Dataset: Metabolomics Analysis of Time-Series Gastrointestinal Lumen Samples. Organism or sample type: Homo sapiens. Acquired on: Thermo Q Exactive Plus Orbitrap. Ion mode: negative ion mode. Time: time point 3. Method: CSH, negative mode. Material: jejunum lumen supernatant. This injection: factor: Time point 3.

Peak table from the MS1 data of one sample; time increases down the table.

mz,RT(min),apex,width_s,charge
325.183,1.64,1.8e5,9,-
218.005,1.64,1.2e5,10,-
136.935,1.64,1.2e5,2,-
118.028,1.64,1.1e5,2,-
394.331,1.64,1.1e5,2,-
213.020,1.65,1.5e5,10,-
246.980,1.65,1.3e5,2,-
436.281,1.66,7.8e5,3,1
292.890,1.66,1.8e5,8,-
374.893,1.66,1.6e5,4,-
144.973,1.66,1.5e5,6,-
201.024,1.66,1.3e5,2,-
281.247,1.66,1.0e5,2,-
215.080,1.66,8.0e4,2,-
409.203,1.66,5.1e5,3,1
234.974,1.66,2.5e5,20,-
213.132,1.66,1.5e5,3,-
201.948,1.66,1.1e5,3,-
337.214,1.66,1.1e5,2,-
141.000,1.67,7.8e5,31,-
361.258,1.67,3.1e5,4,-
540.364,1.67,2.3e5,3,-
487.180,1.67,1.7e5,3,-
156.996,1.67,1.7e5,7,-
211.226,1.68,2.2e5,4,-
254.328,1.68,1.6e5,2,-
378.274,1.68,1.5e5,5,-
252.111,1.68,1.4e5,2,-
171.101,1.68,9.7e4,6,-
176.948,1.69,5.6e5,13,-
529.421,1.69,3.5e5,3,-
341.268,1.69,3.0e5,3,-
156.942,1.69,2.6e5,9,-
288.907,1.69,2.6e5,7,-
178.943,1.69,1.6e5,5,-
337.198,1.69,1.5e5,3,-
319.225,1.69,8.4e4,3,-
507.440,1.69,7.6e5,2,1
321.203,1.69,6.5e5,4,1
427.180,1.69,5.3e5,4,1
417.222,1.69,4.6e5,3,-
585.490,1.69,3.3e5,3,1
489.275,1.69,3.2e5,5,1
397.202,1.69,2.8e5,3,-
311.175,1.69,2.4e5,4,-
530.425,1.69,2.1e5,2,-
438.266,1.69,2.0e5,3,-
315.232,1.69,1.8e5,4,-
293.209,1.69,1.7e5,3,-
236.915,1.69,1.7e5,6,-
391.272,1.69,8.3e4,8,-
299.221,1.70,2.5e5,3,-
292.945,1.70,1.6e5,7,-
194.905,1.70,7.7e4,6,-
210.930,1.71,5.4e5,8,-
220.019,1.71,1.5e5,6,-
438.297,1.71,1.5e5,3,-
281.248,1.71,1.4e5,2,-
116.971,1.71,1.3e5,4,-
236.970,1.71,1.3e5,6,-
238.910,1.71,7.9e4,5,-
172.952,1.71,7.2e4,6,-
265.147,1.71,7.1e4,7,-
286.911,1.71,4.5e5,7,-
215.003,1.72,2.4e5,5,-
396.929,1.72,1.2e5,5,-
240.869,1.72,1.1e5,8,-
307.227,1.73,3.4e5,3,-
254.960,1.73,2.4e5,5,-
314.926,1.73,2.3e5,9,-
310.901,1.73,1.8e5,5,-
469.264,1.73,1.7e5,7,-
213.134,1.73,1.3e5,7,-
142.977,1.74,3.9e5,8,-
124.967,1.74,1.8e5,4,-
233.923,1.74,1.8e5,6,-
199.169,1.74,1.4e5,4,-
414.886,1.74,9.2e4,4,-
174.952,1.74,7.8e5,10,-
173.956,1.74,4.7e5,9,-
212.102,1.74,1.4e5,3,-
262.020,1.74,1.4e5,5,-
592.359,1.74,1.3e5,2,-
200.948,1.74,1.1e5,3,-
393.293,1.74,1.0e5,8,-
256.235,1.74,1.0e5,8,-
137.026,1.75,4.0e5,9,-
184.042,1.75,3.7e5,10,-
232.978,1.75,3.5e5,9,-
202.944,1.75,3.3e5,8,-
155.945,1.75,3.1e5,9,-
234.919,1.75,2.7e5,9,-
209.933,1.75,1.3e5,2,-
311.167,1.75,1.2e5,3,-
141.981,1.75,1.1e5,5,-
238.869,1.75,1.0e5,6,-
331.266,1.76,6.6e5,10,1
202.986,1.76,1.4e5,10,-
405.240,1.76,1.3e5,1,-
197.047,1.76,1.1e5,9,-
